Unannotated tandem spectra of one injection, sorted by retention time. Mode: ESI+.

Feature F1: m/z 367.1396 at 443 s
data = {217.9631: 23, 251.1063: 18, 265.1220: 23, 279.1017: 26, 279.1379: 22, 289.1071: 18, 293.1175: 29, 293.1541: 19, 303.3436: 22, 307.0967: 23, 307.1341: 38, 321.1156: 22, 321.1498: 35, 335.1288: 22, 339.1235: 20, 339.1600: 23, 349.1442: 17, 367.1365: 100}

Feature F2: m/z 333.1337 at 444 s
data = {185.0965: 8, 199.1117: 9, 213.0912: 11, 227.1068: 12, 231.1017: 9, 241.1222: 10, 245.1173: 11, 255.1016: 9, 259.0964: 9, 259.1329: 8, 273.0750: 9, 273.1120: 19, 287.1273: 17, 287.1643: 8, 301.1072: 8, 315.1199: 14, 318.0369: 8, 333.1291: 100}

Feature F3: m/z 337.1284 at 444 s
data = {217.0862: 9, 231.1020: 9, 249.1273: 9, 259.0966: 8, 263.1068: 11, 263.1424: 10, 277.0864: 9, 277.1067: 15, 277.1224: 19, 291.1017: 9, 291.1222: 11, 291.1382: 12, 293.1519: 8, 305.1508: 11, 309.1123: 11, 309.1491: 9, 319.1334: 10, 337.1263: 100}

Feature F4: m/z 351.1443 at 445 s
data = {173.0965: 9, 185.0963: 9, 217.0862: 11, 231.1017: 11, 245.1172: 10, 263.1068: 9, 273.1118: 11, 277.1227: 12, 291.1014: 14, 291.1224: 18, 291.1401: 14, 305.1174: 12, 305.1380: 12, 319.1315: 9, 323.1285: 14, 323.1640: 9, 333.1328: 14, 351.1429: 100}

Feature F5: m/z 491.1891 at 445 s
data = {149.0597: 6, 161.0601: 7, 161.0960: 7, 177.0907: 6, 191.0701: 7, 202.0857: 6, 241.1223: 7, 261.1262: 6, 297.1116: 7, 303.3313: 9, 367.1171: 6, 431.1430: 6, 441.1610: 6, 445.1874: 7, 459.1721: 10, 473.1428: 6, 473.1846: 12, 491.1936: 100}

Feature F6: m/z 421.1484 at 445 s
data = {109.0652: 2, 173.0962: 2, 201.0912: 2, 213.0909: 3, 217.0857: 2, 218.0552: 5, 227.1072: 2, 269.1173: 2, 301.1062: 3, 303.3282: 4, 315.1229: 3, 329.1011: 2, 361.1276: 3, 375.1446: 4, 389.1345: 4, 389.1720: 3, 403.1390: 4, 421.1476: 100}

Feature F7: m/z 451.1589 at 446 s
data = {119.0859: 4, 135.0807: 5, 159.0806: 4, 213.0909: 4, 215.0706: 4, 225.0913: 4, 227.1065: 4, 267.1021: 4, 281.1166: 4, 303.3456: 4, 309.1125: 6, 327.1221: 4, 387.1441: 4, 389.1582: 4, 419.1435: 5, 433.1508: 6, 433.1966: 5, 451.1581: 100}

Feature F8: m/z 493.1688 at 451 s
data = {109.0652: 5, 149.0967: 4, 151.0758: 6, 165.0913: 4, 177.0912: 4, 295.0961: 4, 303.3440: 11, 309.1113: 5, 341.1376: 4, 355.1540: 4, 415.1405: 6, 433.1667: 4, 461.1077: 4, 461.1477: 7, 461.1900: 6, 475.1617: 9, 475.2006: 9, 493.1696: 100}

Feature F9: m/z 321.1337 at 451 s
data = {173.0963: 9, 187.0755: 8, 187.1119: 8, 201.0912: 10, 215.1070: 13, 229.0859: 9, 229.1224: 9, 243.1018: 11, 247.0963: 10, 257.1173: 8, 261.0755: 10, 261.1119: 15, 261.1262: 10, 275.0912: 9, 275.1274: 13, 293.1175: 11, 303.1222: 9, 321.1323: 100}

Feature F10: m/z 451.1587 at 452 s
data = {173.0964: 4, 175.0758: 5, 189.0909: 5, 215.1065: 5, 229.0864: 4, 239.0709: 5, 243.1018: 4, 271.0959: 4, 285.1112: 4, 303.3395: 12, 327.1202: 4, 377.1727: 5, 391.1488: 4, 419.1421: 5, 419.1817: 8, 433.1499: 9, 433.1960: 4, 451.1584: 100}

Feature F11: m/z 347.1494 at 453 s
data = {213.0914: 10, 213.1274: 8, 227.1068: 13, 241.0860: 10, 241.1225: 12, 255.1013: 8, 255.1380: 9, 259.0965: 10, 269.1173: 11, 273.1115: 12, 283.1327: 10, 287.0897: 12, 287.1264: 16, 301.1056: 11, 301.1422: 15, 315.0803: 10, 329.1358: 14, 347.1453: 100}

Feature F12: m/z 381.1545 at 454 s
data = {159.0806: 15, 173.0963: 15, 229.0862: 18, 243.1015: 16, 261.1274: 15, 275.1066: 18, 289.1229: 15, 293.1182: 21, 307.0966: 17, 307.1338: 25, 321.1150: 27, 321.1500: 30, 335.1311: 20, 335.1672: 28, 349.1439: 28, 353.1384: 19, 363.1603: 15, 381.1494: 100}

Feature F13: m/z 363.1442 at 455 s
data = {201.0910: 7, 215.1066: 7, 229.0865: 8, 239.1069: 7, 243.1018: 12, 257.1166: 9, 271.0960: 8, 271.1336: 9, 285.1124: 10, 289.1064: 7, 299.1279: 7, 303.0841: 7, 303.1227: 12, 303.3349: 6, 317.1011: 6, 317.1366: 12, 345.1290: 11, 363.1400: 100}

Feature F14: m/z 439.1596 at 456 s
data = {150.0913: 8, 215.1067: 7, 223.1120: 7, 229.0862: 10, 239.1069: 7, 241.0856: 8, 255.1372: 7, 283.0970: 7, 303.3416: 19, 319.1337: 10, 337.1438: 7, 347.1655: 8, 365.1743: 7, 379.1567: 8, 393.2058: 7, 407.1505: 9, 421.1631: 11, 439.1573: 100}

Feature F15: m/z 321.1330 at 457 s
data = {159.0806: 6, 173.0962: 7, 187.0755: 6, 187.1120: 6, 201.0910: 10, 215.1068: 8, 229.0863: 6, 243.1015: 9, 247.0966: 7, 261.0756: 7, 261.1119: 13, 261.1264: 9, 275.0912: 6, 275.1276: 13, 293.1176: 9, 293.1538: 7, 303.1200: 10, 321.1320: 100}

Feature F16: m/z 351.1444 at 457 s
data = {185.0958: 8, 213.0913: 9, 231.1018: 10, 263.1064: 8, 273.1121: 11, 277.1229: 12, 291.1017: 14, 291.1221: 13, 291.1384: 14, 303.3328: 9, 305.1176: 9, 305.1378: 9, 305.1560: 11, 319.1313: 8, 323.1270: 10, 333.1326: 8, 333.1481: 9, 351.1424: 100}

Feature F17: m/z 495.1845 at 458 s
data = {105.0702: 7, 147.0808: 8, 155.0704: 6, 163.0753: 6, 173.0959: 8, 177.0909: 8, 211.1115: 9, 251.1072: 6, 267.1376: 7, 271.0965: 7, 299.1279: 6, 303.3392: 15, 323.1273: 8, 399.1436: 6, 445.1624: 6, 463.1683: 8, 477.1824: 9, 495.1839: 100}

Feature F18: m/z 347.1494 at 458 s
data = {199.1116: 7, 213.0914: 10, 227.1066: 12, 241.0861: 10, 241.1223: 12, 255.1013: 10, 255.1377: 7, 259.0964: 7, 259.1327: 7, 269.1169: 11, 273.1118: 11, 283.1331: 9, 287.0899: 11, 287.1259: 14, 301.1060: 9, 301.1427: 16, 329.1363: 15, 347.1454: 100}

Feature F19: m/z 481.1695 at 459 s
data = {111.0443: 6, 135.0807: 8, 173.0962: 5, 179.0703: 5, 196.0978: 6, 203.0703: 8, 225.1272: 5, 241.0864: 7, 265.1222: 6, 303.3334: 10, 329.1378: 6, 333.1496: 6, 373.0941: 6, 445.1861: 6, 449.1482: 10, 463.1696: 6, 463.2093: 6, 481.1681: 100}

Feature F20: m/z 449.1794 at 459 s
data = {121.0652: 6, 147.0802: 5, 175.0753: 5, 220.0424: 10, 255.1013: 5, 283.0964: 5, 283.1325: 5, 297.1114: 5, 303.3311: 8, 325.1426: 6, 343.1172: 6, 389.1241: 6, 389.1618: 8, 417.1166: 7, 417.1606: 9, 431.1348: 9, 431.1741: 10, 449.1801: 100}

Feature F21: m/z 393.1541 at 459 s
data = {114.0916: 6, 131.1182: 12, 143.1180: 7, 241.0856: 7, 255.1013: 7, 273.1116: 6, 287.0905: 7, 287.1277: 6, 301.1067: 6, 305.1175: 6, 333.0958: 8, 333.1327: 8, 333.1488: 7, 347.1483: 7, 348.1567: 10, 361.1403: 6, 375.1404: 9, 393.1526: 100}

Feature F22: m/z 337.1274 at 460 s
data = {189.0909: 4, 213.0909: 3, 217.0862: 4, 231.1017: 4, 249.1273: 5, 259.0966: 4, 263.1064: 5, 263.1423: 4, 277.0864: 5, 277.1066: 6, 277.1224: 8, 291.1221: 4, 291.1381: 7, 295.1328: 3, 309.1152: 5, 309.1495: 5, 319.1328: 4, 337.1260: 100}

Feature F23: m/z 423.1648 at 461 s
data = {189.0913: 5, 201.0910: 5, 205.0861: 5, 211.1121: 5, 213.0912: 5, 215.0705: 5, 219.0827: 7, 227.1067: 5, 229.0856: 5, 257.1177: 6, 261.1123: 5, 271.0968: 6, 275.1272: 5, 303.3441: 10, 345.1327: 6, 373.1298: 6, 405.1576: 9, 423.1634: 100}

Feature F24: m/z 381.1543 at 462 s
data = {215.1060: 6, 243.1019: 9, 265.1216: 7, 275.1057: 8, 293.1164: 9, 303.1217: 8, 307.0960: 6, 307.1334: 11, 321.1148: 10, 321.1507: 12, 335.1272: 8, 335.1672: 9, 349.1422: 8, 353.1374: 9, 353.1744: 6, 363.1418: 6, 363.1593: 7, 381.1514: 100}

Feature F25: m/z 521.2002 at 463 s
data = {95.0496: 10, 111.0443: 8, 135.0808: 9, 151.0752: 9, 167.0702: 9, 203.1070: 9, 279.1016: 8, 281.1158: 7, 295.0953: 9, 303.3298: 8, 303.3468: 9, 353.1377: 8, 477.1750: 9, 489.1441: 11, 489.1855: 14, 503.1557: 9, 503.1964: 14, 521.2021: 100}

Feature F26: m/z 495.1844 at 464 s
data = {95.0498: 6, 135.0807: 6, 165.0909: 7, 171.0807: 5, 177.0550: 6, 177.0914: 7, 181.0862: 6, 185.0961: 6, 191.0698: 7, 199.0753: 6, 205.0858: 8, 219.7827: 15, 277.0860: 6, 303.3456: 13, 385.1298: 8, 403.1529: 6, 435.1746: 6, 495.1852: 100}

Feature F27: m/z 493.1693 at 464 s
data = {121.0652: 5, 123.0809: 4, 151.0756: 7, 175.0757: 5, 217.0862: 7, 227.1064: 4, 285.1119: 4, 303.3296: 6, 303.3493: 6, 369.1320: 4, 439.2532: 8, 447.1675: 5, 447.2132: 4, 457.2600: 5, 461.1931: 5, 475.1632: 7, 475.1984: 6, 493.1684: 100}

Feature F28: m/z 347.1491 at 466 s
data = {199.1117: 8, 213.0911: 10, 227.1068: 11, 241.0860: 11, 241.1223: 13, 255.1012: 9, 259.0967: 9, 259.1325: 7, 269.1168: 12, 273.1121: 9, 283.1323: 8, 287.0898: 12, 287.1264: 16, 301.1058: 9, 301.1421: 15, 329.1005: 7, 329.1361: 14, 347.1460: 100}

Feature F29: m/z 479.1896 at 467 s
data = {107.0862: 6, 109.0651: 6, 147.0806: 5, 167.0702: 6, 187.0758: 6, 221.1175: 6, 221.9542: 9, 241.1227: 6, 251.1064: 6, 303.3326: 9, 313.1055: 5, 383.1496: 5, 419.1386: 5, 433.1525: 5, 447.1288: 12, 447.1714: 6, 461.1834: 6, 479.1906: 100}

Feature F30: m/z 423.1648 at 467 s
data = {189.0912: 6, 196.0973: 6, 213.0910: 6, 229.0855: 8, 229.1227: 6, 255.1013: 8, 257.1170: 7, 271.0966: 6, 285.1121: 7, 303.3435: 6, 317.1366: 7, 327.1219: 6, 345.1318: 6, 359.1490: 6, 395.1472: 6, 395.1867: 7, 405.1509: 6, 423.1631: 100}

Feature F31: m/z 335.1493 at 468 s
data = {173.0962: 8, 201.0910: 10, 215.1067: 11, 229.0863: 11, 229.1224: 11, 243.1017: 9, 247.0964: 9, 257.0806: 9, 257.1170: 10, 271.1329: 7, 275.0911: 14, 275.1274: 14, 289.1065: 10, 289.1422: 12, 307.1348: 8, 317.1013: 8, 317.1355: 11, 335.1479: 100}

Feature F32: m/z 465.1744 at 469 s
data = {123.0805: 4, 175.0755: 3, 189.0911: 4, 193.0859: 3, 213.0907: 4, 219.0928: 9, 229.1225: 4, 239.1068: 3, 241.0859: 4, 303.3445: 9, 387.1458: 5, 403.1716: 5, 419.1729: 4, 421.1495: 4, 421.1817: 4, 433.1504: 7, 447.1689: 5, 465.1746: 100}

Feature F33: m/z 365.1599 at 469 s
data = {213.0916: 10, 217.0860: 10, 218.7794: 10, 227.1063: 10, 241.1223: 10, 245.0807: 12, 245.1173: 13, 277.1222: 11, 287.1277: 11, 291.1393: 10, 305.1175: 14, 305.1383: 11, 305.1529: 12, 319.1338: 10, 319.1538: 11, 337.1452: 10, 347.1496: 11, 365.1548: 100}

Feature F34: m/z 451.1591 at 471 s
data = {119.0857: 4, 175.0757: 3, 175.1122: 3, 201.0915: 3, 219.1114: 3, 227.1067: 3, 231.1014: 4, 239.1070: 3, 249.0903: 3, 251.1066: 3, 257.1174: 4, 303.3446: 7, 313.1066: 4, 347.1261: 3, 419.1314: 5, 419.1815: 5, 433.1494: 5, 451.1580: 100}

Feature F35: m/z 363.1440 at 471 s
data = {173.0961: 6, 197.0961: 6, 215.1063: 7, 229.0866: 7, 229.1224: 8, 243.0652: 6, 243.1017: 9, 257.1176: 11, 271.0952: 6, 271.1326: 6, 285.1122: 9, 303.0837: 6, 303.1199: 14, 303.3370: 7, 317.1369: 13, 345.1312: 13, 345.1650: 6, 363.1411: 100}

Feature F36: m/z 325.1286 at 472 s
data = {209.0961: 9, 223.1116: 15, 237.0912: 15, 237.1273: 19, 251.1053: 20, 251.1428: 15, 265.0844: 20, 265.1208: 30, 265.1580: 10, 269.1177: 9, 279.1000: 15, 279.1380: 24, 283.1327: 11, 293.1174: 10, 297.1118: 18, 297.1485: 20, 307.1342: 18, 325.1241: 100}

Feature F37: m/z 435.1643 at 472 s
data = {197.0963: 4, 211.1115: 5, 215.1065: 4, 219.2772: 7, 231.1012: 4, 241.1219: 5, 269.0809: 4, 283.0964: 6, 287.1272: 5, 303.3453: 6, 311.0917: 4, 329.1388: 4, 339.1234: 5, 375.1450: 5, 403.1445: 6, 417.1545: 8, 417.1919: 5, 435.1633: 100}

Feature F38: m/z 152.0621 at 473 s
data = {56.9076: 1, 64.0065: 1, 67.0549: 2, 86.9785: 1, 96.0894: 2, 107.0862: 2, 110.0605: 2, 110.0684: 2, 120.0450: 1, 124.0219: 2, 124.0759: 4, 124.0840: 3, 124.1125: 2, 134.0603: 1, 152.0622: 100}

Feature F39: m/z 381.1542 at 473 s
data = {189.0912: 13, 243.1018: 13, 265.1216: 17, 275.1072: 13, 275.1282: 14, 279.1375: 20, 289.1228: 15, 293.1177: 22, 293.1536: 14, 307.1342: 25, 307.1700: 17, 321.1161: 25, 321.1506: 28, 335.1276: 17, 335.1669: 21, 349.1440: 24, 353.1752: 13, 381.1529: 100}

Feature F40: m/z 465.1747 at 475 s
data = {173.0965: 3, 199.0760: 3, 215.1066: 3, 219.9221: 7, 223.1126: 3, 227.1074: 4, 231.1015: 4, 243.1021: 3, 245.1147: 3, 267.1379: 3, 281.1182: 4, 303.3270: 5, 303.3465: 5, 405.1542: 4, 421.1831: 4, 447.1276: 4, 447.1671: 6, 465.1742: 100}

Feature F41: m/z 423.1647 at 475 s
data = {157.1013: 5, 161.0962: 5, 185.0958: 6, 189.0912: 5, 200.8960: 13, 201.0903: 6, 213.0907: 6, 215.1068: 5, 231.1014: 5, 267.1018: 5, 271.0963: 6, 295.2032: 5, 299.1267: 6, 303.3464: 10, 327.1214: 5, 345.1318: 6, 387.1436: 5, 423.1625: 100}

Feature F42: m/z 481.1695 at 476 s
data = {58.0660: 4, 69.0342: 4, 107.0861: 5, 111.0446: 6, 157.1018: 4, 183.1169: 5, 205.0856: 5, 223.7938: 5, 229.0864: 5, 237.0912: 5, 261.1105: 4, 273.1112: 5, 301.1242: 4, 303.3447: 5, 389.1384: 5, 463.1713: 4, 463.2074: 4, 481.1675: 100}

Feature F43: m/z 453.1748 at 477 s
data = {93.0704: 7, 187.0758: 7, 189.0914: 8, 209.0964: 7, 217.7863: 15, 217.7996: 13, 225.0915: 8, 227.1065: 10, 247.1113: 8, 297.1121: 8, 303.3260: 11, 303.3470: 18, 321.1122: 8, 351.1591: 8, 393.1710: 8, 421.1653: 7, 435.2160: 9, 453.1729: 100}

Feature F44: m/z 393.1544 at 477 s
data = {213.0913: 6, 219.1149: 7, 227.1069: 6, 241.0862: 6, 255.1016: 7, 269.1175: 7, 273.1124: 6, 287.1281: 7, 301.1073: 6, 303.3326: 8, 315.1212: 8, 329.1382: 6, 333.1333: 6, 333.1491: 5, 347.1490: 8, 361.1278: 6, 375.1440: 8, 393.1531: 100}

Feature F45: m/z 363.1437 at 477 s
data = {201.0912: 6, 215.1068: 9, 229.0864: 6, 229.1226: 6, 243.1019: 10, 243.1386: 6, 257.1173: 11, 271.0960: 7, 271.1329: 6, 285.1122: 11, 289.1059: 6, 299.1275: 6, 303.1201: 13, 303.3411: 6, 317.1357: 10, 345.1317: 12, 345.1670: 6, 363.1404: 100}

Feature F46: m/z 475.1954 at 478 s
data = {109.0650: 7, 213.0909: 7, 218.2152: 17, 227.1066: 7, 251.1064: 7, 265.1223: 7, 267.1018: 7, 269.1170: 6, 303.3452: 14, 323.1268: 6, 415.1435: 6, 415.1781: 8, 429.1544: 7, 443.1337: 6, 443.1753: 6, 457.1506: 9, 457.1859: 14, 475.1956: 100}

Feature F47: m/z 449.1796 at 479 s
data = {163.0756: 4, 219.1630: 5, 219.1761: 7, 227.1067: 4, 237.0913: 5, 239.1073: 4, 303.3482: 6, 329.1006: 5, 371.1143: 4, 371.1471: 5, 389.1238: 8, 389.1617: 7, 405.1523: 5, 411.2946: 9, 417.1160: 7, 417.1608: 7, 431.1707: 7, 449.1793: 100}

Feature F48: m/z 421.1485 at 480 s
data = {201.0913: 4, 217.0860: 4, 231.1019: 4, 241.0861: 4, 269.1172: 4, 287.1278: 4, 297.1129: 4, 303.3456: 5, 311.0920: 3, 315.1232: 3, 325.1075: 3, 343.1183: 5, 361.1292: 6, 375.1442: 4, 389.1244: 6, 403.1387: 8, 403.1765: 6, 421.1479: 100}

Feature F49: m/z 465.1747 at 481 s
data = {99.0445: 4, 109.0652: 4, 123.0807: 4, 143.0856: 4, 159.0806: 4, 163.0754: 4, 187.0755: 4, 213.0919: 4, 239.1064: 4, 241.0869: 4, 267.1019: 4, 281.1170: 5, 303.3266: 6, 303.3480: 8, 421.1835: 4, 433.1610: 4, 447.2165: 5, 465.1741: 100}

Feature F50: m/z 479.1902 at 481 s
data = {121.0650: 5, 159.0804: 5, 173.0964: 7, 211.1120: 5, 239.1066: 6, 243.1017: 6, 253.0863: 5, 255.1026: 6, 267.1017: 5, 295.1324: 6, 303.3287: 6, 303.3487: 7, 401.1225: 7, 447.1269: 6, 447.1663: 6, 461.1422: 10, 461.1752: 6, 479.1894: 100}

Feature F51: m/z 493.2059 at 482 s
data = {109.0652: 10, 151.0757: 9, 163.0759: 11, 177.0916: 10, 191.0698: 11, 215.1073: 10, 219.7847: 20, 229.0865: 9, 239.1067: 9, 241.0863: 9, 255.1014: 11, 269.1185: 9, 303.3278: 9, 303.3480: 15, 327.1602: 10, 345.1478: 8, 461.1461: 9, 493.2070: 100}

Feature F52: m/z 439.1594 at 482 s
data = {147.0807: 10, 153.0547: 6, 173.0966: 8, 189.0910: 8, 220.2273: 9, 239.1060: 7, 265.1230: 6, 303.3383: 13, 319.1330: 9, 323.1274: 7, 347.1657: 6, 351.1230: 6, 351.1607: 7, 379.1557: 10, 393.1687: 10, 411.1813: 8, 421.1633: 12, 439.1546: 100}

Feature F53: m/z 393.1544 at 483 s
data = {201.0912: 4, 213.0908: 4, 219.0887: 4, 219.1021: 3, 229.0860: 3, 231.1015: 3, 245.1174: 4, 255.1015: 4, 269.1170: 4, 273.1118: 4, 287.1275: 5, 301.1068: 4, 303.3444: 5, 315.1225: 5, 333.1331: 4, 361.1273: 4, 375.1407: 6, 393.1524: 100}

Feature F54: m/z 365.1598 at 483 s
data = {173.0962: 9, 217.0866: 8, 231.1016: 12, 241.1228: 9, 245.0814: 9, 245.1177: 10, 259.0964: 10, 259.1334: 10, 273.1122: 8, 277.1224: 10, 287.1265: 9, 291.1399: 9, 305.1013: 11, 305.1170: 13, 305.1555: 10, 319.1536: 10, 337.1443: 14, 365.1562: 100}

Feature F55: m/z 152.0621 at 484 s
data = {75.1086: 2, 88.0336: 1, 92.0500: 1, 106.0737: 3, 107.0856: 2, 108.9840: 2, 109.1019: 2, 110.0603: 1, 110.1046: 2, 124.0759: 3, 124.0840: 4, 124.1126: 3, 134.0601: 2, 134.0681: 2, 134.1046: 2, 137.0835: 2, 147.9429: 1, 152.0621: 100}

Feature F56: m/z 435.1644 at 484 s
data = {219.2801: 6, 225.1272: 4, 229.1222: 4, 255.1013: 4, 257.1169: 4, 283.0961: 4, 297.1483: 4, 301.1430: 4, 303.3451: 6, 315.1229: 5, 329.1381: 4, 343.1176: 5, 357.1313: 4, 375.1451: 5, 403.1343: 3, 417.1551: 8, 417.1900: 4, 435.1632: 100}

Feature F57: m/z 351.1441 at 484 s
data = {203.1073: 8, 213.0906: 8, 217.0866: 8, 231.1015: 10, 245.1171: 10, 273.1118: 14, 277.1223: 11, 291.1011: 12, 291.1220: 16, 291.1379: 15, 305.1172: 8, 305.1381: 11, 305.1568: 10, 323.1290: 10, 323.1652: 11, 333.1325: 12, 333.1489: 8, 351.1422: 100}

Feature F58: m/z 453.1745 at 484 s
data = {83.0496: 9, 109.0653: 9, 147.0805: 8, 163.0753: 8, 173.0958: 8, 197.0957: 9, 199.0756: 8, 201.0915: 8, 227.1069: 8, 253.1221: 8, 269.1166: 8, 273.1108: 7, 277.1223: 7, 303.3419: 10, 393.1683: 7, 407.1494: 10, 407.1844: 11, 453.1727: 100}

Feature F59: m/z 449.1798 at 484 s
data = {93.0704: 4, 149.0961: 5, 203.0704: 4, 227.1067: 4, 241.1217: 6, 251.1069: 4, 283.0967: 4, 283.1322: 4, 293.1176: 5, 311.0915: 4, 325.1425: 5, 371.1133: 7, 389.1606: 7, 403.1766: 5, 417.1178: 6, 417.1582: 7, 431.1713: 11, 449.1793: 100}

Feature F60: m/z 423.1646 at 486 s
data = {81.0340: 10, 139.0756: 5, 141.0545: 10, 159.0809: 5, 161.0597: 5, 175.0079: 12, 189.0910: 5, 215.1067: 5, 217.0864: 5, 217.9970: 11, 229.0864: 5, 243.1021: 6, 285.1127: 5, 303.3401: 14, 349.1430: 6, 363.1188: 13, 363.1604: 6, 423.1632: 100}

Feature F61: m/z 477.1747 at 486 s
data = {159.0807: 4, 161.0966: 5, 173.0967: 5, 213.0911: 5, 251.1064: 4, 253.0866: 4, 265.1230: 4, 297.1122: 5, 303.3309: 4, 311.1282: 4, 339.1224: 4, 375.1444: 4, 417.1568: 4, 431.1701: 5, 445.1526: 4, 459.1653: 7, 459.2032: 7, 477.1737: 100}

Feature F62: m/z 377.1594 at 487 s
data = {215.1071: 7, 229.0862: 7, 239.1065: 7, 243.1019: 8, 253.1216: 7, 257.1170: 10, 271.0966: 8, 271.1331: 10, 285.1116: 7, 299.1266: 9, 303.1211: 9, 303.3392: 7, 317.0992: 10, 317.1361: 14, 331.1505: 9, 345.1293: 8, 359.1467: 15, 377.1584: 100}

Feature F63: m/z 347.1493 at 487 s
data = {81.0705: 8, 95.0860: 10, 97.1017: 11, 109.1016: 9, 119.0859: 11, 189.1638: 12, 227.1068: 12, 241.1224: 12, 255.1010: 9, 259.1328: 9, 269.1172: 11, 273.1100: 8, 287.0903: 10, 287.1266: 16, 301.1067: 8, 301.1425: 14, 329.1367: 13, 347.1460: 100}

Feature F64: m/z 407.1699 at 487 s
data = {201.0911: 7, 213.0915: 6, 215.1069: 5, 217.0866: 5, 227.1066: 8, 241.0865: 5, 243.1017: 5, 269.1178: 6, 273.1122: 6, 287.1278: 6, 301.1075: 7, 301.1429: 6, 315.1224: 6, 329.1382: 8, 347.1116: 6, 361.1642: 6, 389.1612: 7, 407.1689: 100}

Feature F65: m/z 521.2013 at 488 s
data = {105.0705: 5, 109.0653: 4, 137.0600: 8, 151.0754: 6, 161.0602: 6, 175.0755: 7, 187.0764: 5, 201.0910: 5, 235.0975: 6, 253.1230: 5, 277.0861: 4, 303.3408: 7, 397.1663: 4, 443.1752: 4, 489.1825: 7, 503.1531: 5, 503.1939: 10, 521.2001: 100}

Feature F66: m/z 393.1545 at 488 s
data = {173.0965: 5, 218.1281: 8, 227.1071: 6, 231.1015: 5, 241.0863: 4, 245.1173: 4, 255.1011: 6, 269.1174: 6, 273.1120: 7, 287.1278: 6, 303.3468: 5, 305.1377: 5, 315.1232: 5, 333.1328: 6, 347.1460: 7, 361.1277: 4, 375.1412: 8, 393.1526: 100}

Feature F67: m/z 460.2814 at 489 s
data = {109.0654: 1, 163.1117: 1, 189.1278: 1, 199.1116: 1, 303.3403: 1, 338.1455: 1, 382.2383: 1, 400.1437: 1, 400.1799: 1, 414.1942: 1, 428.1031: 1, 428.1336: 1, 428.1725: 1, 442.1546: 2, 442.1917: 3, 442.2268: 1, 443.2540: 2, 460.2801: 100}

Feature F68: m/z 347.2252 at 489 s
data = {69.0706: 3, 81.0705: 4, 83.0861: 4, 95.0861: 4, 97.1017: 4, 109.1016: 4, 119.0858: 5, 145.1052: 4, 179.1066: 3, 189.1638: 5, 213.0908: 3, 227.1064: 4, 241.1224: 3, 287.0907: 3, 287.1273: 5, 301.1424: 4, 329.1363: 3, 347.2248: 100}

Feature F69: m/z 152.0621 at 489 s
data = {83.0864: 1, 95.0863: 1, 96.0815: 1, 96.9193: 1, 109.1341: 1, 110.0605: 3, 124.0759: 4, 124.0840: 2, 124.1123: 3, 152.0621: 100}

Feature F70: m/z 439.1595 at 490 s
data = {137.0601: 10, 147.0808: 9, 185.0963: 9, 213.0907: 8, 227.1066: 9, 231.1016: 9, 241.0856: 9, 277.1226: 12, 291.1041: 9, 303.3365: 9, 347.1652: 10, 365.1374: 11, 379.1161: 11, 379.1538: 14, 393.1695: 15, 421.1641: 17, 421.2002: 10, 439.1546: 100}

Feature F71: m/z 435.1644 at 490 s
data = {135.0806: 4, 217.0856: 4, 218.2164: 9, 229.1221: 4, 239.1063: 4, 241.0862: 4, 269.1171: 4, 283.1335: 6, 297.1120: 4, 303.3323: 8, 311.1275: 4, 315.1229: 4, 329.1376: 4, 339.1219: 4, 357.1330: 6, 403.1398: 6, 417.1543: 6, 435.1628: 100}

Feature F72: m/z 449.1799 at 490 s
data = {175.0753: 4, 213.0910: 4, 218.1889: 9, 225.0910: 4, 269.1165: 5, 271.0962: 4, 303.3306: 9, 329.1367: 4, 353.1385: 5, 371.1124: 4, 389.1226: 6, 389.1594: 4, 403.1754: 4, 417.1169: 5, 417.1615: 6, 431.1348: 4, 431.1694: 10, 449.1790: 100}

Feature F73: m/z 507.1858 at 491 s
data = {107.0859: 4, 119.0859: 4, 149.0962: 5, 157.1014: 4, 159.0801: 5, 201.0917: 4, 239.1068: 4, 241.1217: 4, 253.0864: 4, 255.1001: 4, 263.1061: 4, 303.3377: 6, 411.1432: 4, 429.1557: 4, 475.1631: 7, 489.1760: 7, 489.2117: 4, 507.1842: 100}

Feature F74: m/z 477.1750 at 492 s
data = {175.0754: 4, 205.0856: 3, 219.9880: 4, 219.9992: 5, 279.1377: 4, 281.0801: 4, 293.1174: 3, 303.3366: 8, 311.1276: 3, 325.1433: 4, 353.1383: 4, 371.1490: 4, 417.1562: 4, 433.1844: 4, 445.1512: 5, 459.1669: 4, 459.2018: 7, 477.1734: 100}

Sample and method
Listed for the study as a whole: Synechococcus, environmental samples
MS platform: Orbitrap QExactive HF
Study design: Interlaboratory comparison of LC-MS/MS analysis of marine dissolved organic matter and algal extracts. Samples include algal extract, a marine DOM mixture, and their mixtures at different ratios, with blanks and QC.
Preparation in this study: Solid-phase extracted DOM and algal extracts, reversed-phase LC, Orbitrap Q Exactive HF, positive mode MS2.
Material: marine DOM
Dataset: DOM Interlab-LCMS 2021 - lab15
Tags: DOM, Interlab Study
